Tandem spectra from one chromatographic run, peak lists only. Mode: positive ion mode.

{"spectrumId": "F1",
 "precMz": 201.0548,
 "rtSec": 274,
 "m_z": [201.0516,196.0535,194.8299,192.0316,191.0376,190.0495,188.0787,187.0420,187.0114,183.0087,181.0393,178.1950,178.0362,177.9556,176.9815,174.9722,172.1259,171.1047,171.0775,171.0486,169.0362,160.0260,158.9726,157.0905,150.0470,148.0851,147.1105,141.0381,131.0514,122.9199,115.0715],
 "relInt": [26,11,9,12,21,17,9,31,13,10,12,14,47,24,41,10,15,11,16,17,100,22,21,12,11,17,14,14,14,11,11]}

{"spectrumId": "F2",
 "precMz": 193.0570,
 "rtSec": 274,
 "m_z": [191.0347,187.0428,186.9903,184.0461,183.0359,181.0647,181.0008,178.0403,176.2189,171.0742,171.0500,170.9576,170.0463,169.0335,164.0425,161.0347,160.0307,158.9518,154.0605,151.0231,147.0393,146.0260,142.0213,141.0696,128.0639,119.0099],
 "relInt": [8,32,11,15,10,8,8,100,11,27,8,7,36,87,17,8,10,7,6,8,7,7,14,6,11,6]}

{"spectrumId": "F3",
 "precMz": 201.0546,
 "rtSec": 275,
 "m_z": [201.0525,198.0969,194.9949,192.0466,191.0325,187.0456,185.0927,185.0624,180.0234,178.0392,176.9769,172.0820,170.0662,169.1575,169.1206,169.0322,165.0693,165.0398,160.1633,160.0910,160.0291,158.9624,158.0621,156.0585,151.0259,147.0374,143.0848,142.0760,141.0401,141.0170,130.0651,122.0668,116.0639,115.0711,108.0494,81.0678],
 "relInt": [33,8,11,8,9,66,33,8,11,100,12,25,20,9,11,53,8,7,10,13,15,14,16,7,9,12,13,10,11,15,12,9,9,10,8,9]}

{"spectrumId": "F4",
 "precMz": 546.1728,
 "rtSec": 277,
 "m_z": [526.9984,319.0514,303.1030,302.1006,301.1039,285.0750,268.0681,267.0632,245.0789],
 "relInt": [4,4,13,100,12,8,8,29,5]}

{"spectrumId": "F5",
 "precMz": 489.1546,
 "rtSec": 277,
 "m_z": [473.2195,471.2144,464.8761,455.2047,446.8605,437.2271,396.1230,387.0871,374.8332,369.3724,369.2067,331.2701,286.1109,267.1045,265.0810,264.7378,262.1763,261.1901,259.0957,256.9834,246.0791,245.1200,245.0800,239.0986,229.0895,217.0840,213.0521,204.0674,200.1126,199.1116,191.0332,187.0769,161.0593,157.0682,135.1154],
 "relInt": [6,5,9,8,7,5,4,5,4,5,6,5,4,5,4,4,7,11,7,5,14,4,100,4,6,4,5,4,5,12,11,4,5,5,5]}

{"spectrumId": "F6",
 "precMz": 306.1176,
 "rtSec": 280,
 "m_z": [303.1007,295.2131,295.1046,291.0780,284.2430,283.1002,283.0079,282.0879,275.1094,273.0579,267.0627,261.1097,259.0992,259.0785,252.1008,245.0833,243.0961,239.1042,237.0898,233.1171,229.0882,223.0778,216.1117,209.0807,205.0487,199.1084,199.0844,197.0799,191.0800,187.0657,179.0677,167.0593,134.0601,121.0282,115.9968,95.0142],
 "relInt": [18,25,31,23,17,92,23,17,18,21,100,24,34,24,25,26,53,24,27,19,29,18,23,20,17,33,18,18,17,22,26,22,91,30,20,18]}

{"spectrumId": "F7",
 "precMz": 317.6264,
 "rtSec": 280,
 "m_z": [295.1140,284.1158,283.1012,282.0934,274.0974,273.0812,269.1040,265.0954,261.1084,256.0854,252.1022,243.0957,239.0961,238.1035,234.0917,233.0967,229.0977,225.1273,221.1031,220.0933,217.0964,216.1143,215.0987,208.0937,199.0889,195.0691,194.0620,189.1264,173.1372,161.0603,155.0535,139.0187,135.0793,115.9975,95.0110,81.0338],
 "relInt": [20,9,100,11,33,7,20,14,15,11,33,28,11,27,22,8,30,6,11,10,11,7,9,11,8,8,9,9,6,10,9,10,9,11,7,7]}

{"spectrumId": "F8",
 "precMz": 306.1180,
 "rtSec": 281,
 "m_z": [281.0728,259.0955,191.0834,175.0875,135.0609,134.0593,116.0479],
 "relInt": [6,11,4,6,5,100,6]}

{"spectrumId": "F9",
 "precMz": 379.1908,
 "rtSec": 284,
 "m_z": [379.1901,160.0117,159.0082,95.0093],
 "relInt": [27,5,100,10]}

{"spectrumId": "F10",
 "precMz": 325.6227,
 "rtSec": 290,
 "m_z": [310.1057,302.0908,300.1817,297.1143,297.0019,294.0985,293.0860,292.3653,291.1710,291.0963,282.0937,281.1117,275.1276,275.0933,271.0916,268.0939,265.0997,264.1045,260.0858,259.0900,255.0662,253.0214,248.1188,241.0482,239.0649,237.0921,219.0296,218.0528,206.0273,203.0387,200.0588,198.0999,181.1009,180.0791,163.0367,161.0641],
 "relInt": [49,69,42,51,40,81,89,45,40,100,62,44,52,38,79,37,37,38,62,41,81,38,70,51,64,42,36,44,37,36,36,37,56,42,37,36]}

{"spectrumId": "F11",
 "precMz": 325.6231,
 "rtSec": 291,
 "m_z": [303.1124,302.0907,295.1393,294.1047,285.1091,282.0922,271.0932,268.0840,259.0866,256.0834,255.0600,254.0926,241.0245,239.0684,228.0762,227.0681,223.0419,219.0515,213.1396,211.0689,199.0816,192.0910,190.0677,187.1117,185.0587,183.9646,181.0449,179.0667,178.0560,162.0460,162.0163,145.0334,133.9470,132.0965,105.0325,86.0960],
 "relInt": [35,78,32,79,42,100,44,34,73,46,73,33,41,54,54,71,34,39,49,38,48,31,32,59,36,48,32,34,39,38,31,34,65,58,32,34]}

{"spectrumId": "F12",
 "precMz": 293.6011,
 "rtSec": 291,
 "m_z": [291.1006,284.8052,282.0921,282.0109,274.9357,273.2686,273.1461,273.1064,267.1062,260.0869,251.0924,251.0675,246.0839,235.0791,231.0694,229.0815,228.0891,226.7777,216.0901,215.0841,215.0632,214.0751,204.0800,195.0853,194.0708,187.1184,181.0511,179.0239,175.0340,173.0561,170.1095,121.1022,97.9936],
 "relInt": [26,16,100,10,8,12,9,12,10,9,14,12,18,9,17,19,8,10,9,10,10,8,9,9,11,8,9,8,14,10,17,8,9]}

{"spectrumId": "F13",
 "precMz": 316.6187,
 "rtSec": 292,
 "m_z": [294.1028,291.0993,283.0977,282.0955,273.0905,268.1007,261.0901,238.1039,225.0796,215.0806,198.0809,191.0726,149.0565],
 "relInt": [14,6,6,100,9,7,4,5,4,5,5,5,14]}

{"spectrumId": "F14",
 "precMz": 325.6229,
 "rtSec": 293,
 "m_z": [324.0820,321.0584,315.9226,314.0836,312.1338,302.0917,298.1126,297.1134,293.8203,292.1111,291.0975,286.0906,285.9350,285.1043,281.0692,273.0575,271.0994,271.0286,268.0670,259.1048,256.0721,239.0660,229.0862,217.0471,212.0757,211.0362,207.0656,188.0568,183.0657,171.1001,167.0307,161.0601,149.0190,145.0475,121.0227,116.9989],
 "relInt": [100,24,25,28,23,28,30,55,33,91,40,71,27,41,45,33,80,25,31,33,38,68,73,24,23,28,28,25,32,26,30,27,26,28,27,23]}

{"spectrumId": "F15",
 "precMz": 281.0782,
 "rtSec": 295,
 "m_z": [281.0811,279.1478,271.0383,270.1118,262.0334,260.9124,259.0530,258.0796,251.9092,247.1687,246.7422,245.1110,235.0248,229.0855,221.0247,213.0320,211.0378,205.0644,201.0382,197.0695,192.1054,188.9769,185.0555,161.0028,155.0611,145.0810,144.0836,143.0722,140.9821,122.1042,111.1142,95.0827],
 "relInt": [100,11,8,6,8,3,9,7,15,6,9,9,9,3,5,5,8,6,6,9,4,9,5,7,4,9,31,5,7,8,8,4]}

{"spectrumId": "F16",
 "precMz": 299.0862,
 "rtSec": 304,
 "m_z": [297.2026,287.0781,286.0724,277.1201,272.1068,272.0617,269.0685,266.0657,258.0687,254.1365,254.0335,249.0080,248.9356,244.0570,242.0452,239.0696,233.9006,230.9171,230.0870,229.0806,210.0895,195.0534,194.9478,193.9428,189.0247,187.0425,185.0778,175.0388,171.0717,168.0809,167.0547,163.0394,159.0327,158.9349,134.0585,99.0834],
 "relInt": [11,100,32,10,7,46,18,10,22,12,9,8,7,33,9,14,7,10,7,15,15,8,7,9,7,10,7,29,7,8,6,9,8,10,9,12]}

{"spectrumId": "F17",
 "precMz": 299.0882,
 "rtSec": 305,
 "m_z": [299.0881,297.2379,297.0541,295.1603,288.0899,287.0782,286.0666,276.9381,272.0569,270.1396,269.0798,262.1499,259.0963,259.0637,258.0828,254.9561,251.1427,244.0638,241.0727,231.0957,229.0301,227.0717,221.1029,218.0824,217.0181,210.0377,187.0734,186.0622,185.0433,175.0333,172.0836,167.0214,152.0268,146.0344,103.0348,81.0694],
 "relInt": [26,13,13,13,17,100,15,18,68,17,21,22,15,16,15,14,15,16,20,25,12,14,15,13,15,22,17,13,15,28,13,14,15,20,13,20]}

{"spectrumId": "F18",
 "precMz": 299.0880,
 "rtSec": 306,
 "m_z": [289.0682,287.0808,287.0396,285.0359,281.0849,281.0219,275.9110,275.0591,272.9908,272.1500,272.0662,266.0786,261.0206,259.1032,258.0752,256.0522,253.2697,252.9423,244.0602,243.0677,242.0458,241.0498,233.9305,230.0770,229.0824,213.0519,206.0716,201.0452,200.0737,187.0208,175.0401,173.1194,171.0448,161.0238,153.0524,79.0511],
 "relInt": [17,100,8,10,9,10,9,12,13,12,12,11,13,10,8,8,10,8,11,7,8,9,10,17,9,12,9,9,8,13,8,9,20,14,9,9]}

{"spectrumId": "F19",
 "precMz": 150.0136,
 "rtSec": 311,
 "m_z": [150.0127,136.9866,132.0048,122.0202,118.9839,110.0674,108.9866,104.8587],
 "relInt": [100,14,11,15,11,13,6,9]}

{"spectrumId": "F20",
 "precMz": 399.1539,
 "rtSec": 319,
 "m_z": [399.1536,234.1117,232.0981,187.0745,168.0646,167.0588,161.0951,150.0547,145.0637],
 "relInt": [47,36,7,7,26,8,7,100,13]}

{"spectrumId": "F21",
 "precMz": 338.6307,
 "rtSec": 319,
 "m_z": [337.1053,314.9493,295.1006,289.1599,282.1079,273.1062,273.0794,264.0988,259.1044,255.0987,252.0979,247.1008,243.0957,242.1086,234.0941,229.0981,220.0954,216.1212,213.0816,207.7999,207.1075,206.1018,204.0932,191.0360,187.1131,176.0278,158.0119,157.0394,147.1153,145.1061,140.0040,134.9944,133.0611,127.9947,116.9864,98.9733],
 "relInt": [100,9,7,7,8,13,7,7,10,7,15,7,27,10,14,9,10,10,12,7,7,6,10,6,9,31,30,6,6,6,13,14,6,6,16,17]}

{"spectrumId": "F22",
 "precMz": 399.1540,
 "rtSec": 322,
 "m_z": [399.1551,386.1082,377.8849,377.2819,374.8896,371.1060,371.0736,351.0815,350.0647,349.0593,331.0519,321.0529,290.0814,281.0734,275.0750,272.1043,272.0643,266.0717,259.0735,240.9822,234.1115,232.1006,229.0823,219.0622,214.0657,187.0744,183.0830,176.0116,168.0631,167.0569,166.0488,161.0937,151.0606,150.0546,145.0696,122.0589],
 "relInt": [100,27,7,6,7,27,8,10,16,41,34,9,9,15,17,7,6,11,9,8,58,15,15,8,7,9,9,7,14,7,12,24,8,84,8,15]}

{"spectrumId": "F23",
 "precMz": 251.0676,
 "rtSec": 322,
 "m_z": [251.0671,185.8179],
 "relInt": [100,1]}

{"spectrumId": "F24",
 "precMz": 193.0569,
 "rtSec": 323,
 "m_z": [193.0569,190.0364,186.0648,184.1717,184.0526,179.0455,179.0081,171.0431,170.0955,170.0418,169.0647,168.0606,161.0350,156.0898,156.0451,152.0631,152.0285,148.0440,143.0308,135.0444,133.1002,133.0547,133.0222,129.0703,114.9714,102.0676],
 "relInt": [29,6,5,5,7,24,6,6,5,100,5,5,19,6,5,5,8,5,5,4,5,4,4,8,4,4]}

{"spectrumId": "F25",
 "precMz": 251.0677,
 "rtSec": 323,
 "m_z": [251.0678],
 "relInt": [100]}

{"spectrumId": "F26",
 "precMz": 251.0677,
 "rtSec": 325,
 "m_z": [251.0673,134.0612],
 "relInt": [100,2]}

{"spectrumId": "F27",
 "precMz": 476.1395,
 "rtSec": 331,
 "m_z": [476.1368,380.1095,371.1047,362.1011,303.0544,275.0755,269.0781,266.0705,257.0645,252.0720,251.0670,230.0875,229.0857,175.0393],
 "relInt": [8,11,26,4,5,8,30,20,7,7,100,5,22,4]}

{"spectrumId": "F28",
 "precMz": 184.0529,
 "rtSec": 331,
 "m_z": [182.0496,180.0440,179.0443,171.0433,170.2057,170.0411,169.2057,168.1447,165.0734,162.0365,161.0361,160.0543,159.9656,157.0648,155.0681,152.0287,143.0205,142.0456,136.0283,133.0395,129.0667,128.0607,115.0513,115.0282],
 "relInt": [19,9,57,13,4,100,4,6,6,4,82,6,10,7,5,36,5,5,4,7,4,13,7,5]}

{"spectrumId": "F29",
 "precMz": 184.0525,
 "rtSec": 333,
 "m_z": [182.0471,181.0840,179.1095,179.0440,174.2219,171.0439,170.0431,169.0882,164.0570,164.0205,161.1499,161.0354,159.9672,152.0325,143.9970,143.0222,142.0450,140.0303,129.0704,128.0589,127.0496,125.9865,115.9799,97.9693],
 "relInt": [16,6,6,38,6,11,100,4,6,6,5,92,21,9,5,5,19,5,12,11,4,6,6,10]}

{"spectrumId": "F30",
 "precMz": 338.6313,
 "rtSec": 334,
 "m_z": [337.1052,327.1213,324.1058,310.0731,291.0141,270.0769,267.1748,256.2668,256.0843,249.0718,244.7608,243.0927,231.1327,215.1122,205.1052,203.0161,199.0310,189.0392,185.0075,176.0219,171.0688,158.0114,135.0811,134.9969,116.9877,98.9750],
 "relInt": [100,4,4,7,4,6,4,5,12,5,5,6,7,4,4,5,5,4,4,20,5,27,5,8,17,14]}

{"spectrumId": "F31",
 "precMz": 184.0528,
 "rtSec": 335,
 "m_z": [182.0531,181.0126,179.0462,175.0378,173.0479,173.0310,172.0334,171.0494,170.1910,170.0405,164.0452,161.0339,159.9729,157.0651,153.0310,152.0297,145.0325,142.9861,142.0479,138.0300,133.0445,133.0239,131.9758,129.0687,128.0537,127.0524,125.0102,97.9697],
 "relInt": [11,4,27,4,10,6,6,9,4,100,6,92,20,6,5,13,5,9,6,6,6,5,13,5,5,5,5,6]}

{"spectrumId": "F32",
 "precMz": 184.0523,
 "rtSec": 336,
 "m_z": [184.0531,182.0477,181.0669,179.0470,170.9340,170.0394,162.0343,161.0361,161.0071,159.9671,155.9888,154.8259,152.0322,148.0392,143.0229,142.0476,141.9585,139.1124,134.0245,133.0400,133.0215,131.9724,129.0648,128.0614,106.0400,97.9690],
 "relInt": [5,13,5,49,5,100,9,39,5,15,4,5,22,5,5,6,10,5,4,4,4,4,5,4,7,9]}

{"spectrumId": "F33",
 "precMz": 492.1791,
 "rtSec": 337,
 "m_z": [490.2311,489.2252,445.2339,401.2445,386.1129,373.1795,282.1111,281.0748,269.0808,265.1018,264.0992,251.0665],
 "relInt": [14,39,5,5,5,4,19,4,7,17,100,17]}

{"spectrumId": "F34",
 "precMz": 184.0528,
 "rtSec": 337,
 "m_z": [184.0557,182.0967,182.0481,180.0473,179.0446,174.0339,170.0679,170.0389,162.0427,162.0042,161.0368,161.0068,160.9705,160.0621,159.9686,159.9358,159.0497,156.0308,155.0863,153.0800,152.0315,152.0051,144.9973,143.9696,143.0240,142.9830,142.0214,141.0670,135.0385,133.0339,131.0463,128.0564,105.0319],
 "relInt": [11,5,7,8,61,7,6,87,9,14,100,8,4,7,18,6,8,5,15,8,12,12,5,5,20,6,8,5,8,5,5,7,23]}

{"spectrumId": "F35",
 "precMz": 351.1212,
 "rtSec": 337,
 "m_z": [351.1200,349.1389,349.0620,332.1504,331.1828,331.0514,327.0442,325.1731,322.1201,307.9784,306.0396,302.8920,297.0954,295.0552,295.0217,285.1796,266.1526,251.0625,235.1283,229.0835,221.0745,220.0082,216.0483,211.0412,203.1319,197.1358,192.1105,188.0761,188.0372,179.0776,175.1098,175.0393,135.0387,133.0881,124.0361,122.0310],
 "relInt": [100,28,17,4,4,8,4,4,4,4,4,5,5,18,4,4,4,4,6,10,4,5,3,5,5,5,4,4,4,3,5,5,4,3,5,5]}

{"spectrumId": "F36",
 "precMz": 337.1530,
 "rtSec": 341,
 "m_z": [337.1551,335.1623,335.0457,328.1489,324.1059,315.1076,314.6682,293.1726,286.0727,283.0971,281.9658,281.0438,280.9001,279.1060,278.2616,276.8542,265.1033,261.0670,252.0862,244.1167,241.0730,233.0866,227.0096,217.0901,209.0950,203.0749,198.0256,184.1692,172.0669,161.1145,105.0314,99.1149,95.0847],
 "relInt": [100,1,1,1,2,1,1,2,1,2,1,2,1,2,1,2,2,2,3,1,1,1,1,1,2,1,1,2,1,1,2,2,1]}

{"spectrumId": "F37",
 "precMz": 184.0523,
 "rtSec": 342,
 "m_z": [184.0541,182.0504,180.0134,179.0462,174.9777,173.9944,171.0362,170.2010,170.0407,168.8867,162.0048,161.0385,160.9708,159.9668,158.0726,157.0325,156.1387,155.0575,152.0303,142.9811,141.9582,141.0708,133.9818,131.9606,130.0170,128.0439,105.0364,97.9672],
 "relInt": [24,8,6,15,8,11,5,9,54,9,9,100,5,14,6,7,5,10,45,7,10,5,11,5,6,6,5,20]}

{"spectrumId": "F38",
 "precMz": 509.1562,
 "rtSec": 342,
 "m_z": [476.2247,457.0998,400.8720,394.9871,392.1138,386.0988,380.1140,360.9282,321.1107,312.8940,311.1135,299.0917,288.9029,287.0869,285.0443,282.0840,281.0778,280.9701,270.0823,269.0771,266.3112,252.0697,251.8930,251.0711,251.0411,229.0865,205.0559,196.1120,193.0946,189.1273,157.1020,156.9984],
 "relInt": [7,5,7,6,4,4,6,5,4,5,6,19,4,7,4,18,100,7,7,10,4,8,5,27,6,9,5,5,4,5,5,5]}

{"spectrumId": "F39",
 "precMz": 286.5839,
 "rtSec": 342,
 "m_z": [278.0850,276.0868,275.0738,273.0576,272.9070,268.9419,267.0745,266.0683,265.0683,261.0030,258.0639,257.1921,257.0654,256.9732,255.0191,245.0701,237.0364,230.0918,230.0567,229.0860,226.0676,223.0649,218.9970,211.1333,205.0850,191.0589,187.0754,175.0420,170.0438,167.0826,159.0789,157.0664,153.0662,149.0182,127.0747,99.9904],
 "relInt": [6,10,100,14,6,7,5,65,6,6,6,9,15,6,5,5,9,11,6,53,8,5,5,6,5,7,15,13,7,5,5,5,5,7,6,6]}

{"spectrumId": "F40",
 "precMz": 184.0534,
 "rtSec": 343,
 "m_z": [184.0499,182.0505,181.9669,181.0400,179.0447,178.0627,177.9775,177.9564,175.0698,170.0412,169.1090,168.0583,166.0820,165.0999,165.0699,165.0412,164.0354,161.0370,159.9733,157.0150,154.0112,152.0320,147.1185,139.0159,136.9536,134.9415,133.0396,131.9700,128.0598,116.0579,115.0278,113.9588,97.9671,80.9467],
 "relInt": [11,30,8,10,54,9,7,8,9,100,9,11,11,9,7,8,7,77,17,6,6,32,10,8,7,7,9,7,7,6,9,8,8,7]}

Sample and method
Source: Citrus sinensis
Acquired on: maXis 4G
Preparation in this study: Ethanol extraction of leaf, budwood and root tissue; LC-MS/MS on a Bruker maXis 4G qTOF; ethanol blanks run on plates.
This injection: strain: Hamlin scion; health: Sick; genotype: rootstock Swingle; material: Roots; disease rating: 3; extract: ethanol; setting: orchard grove
Title: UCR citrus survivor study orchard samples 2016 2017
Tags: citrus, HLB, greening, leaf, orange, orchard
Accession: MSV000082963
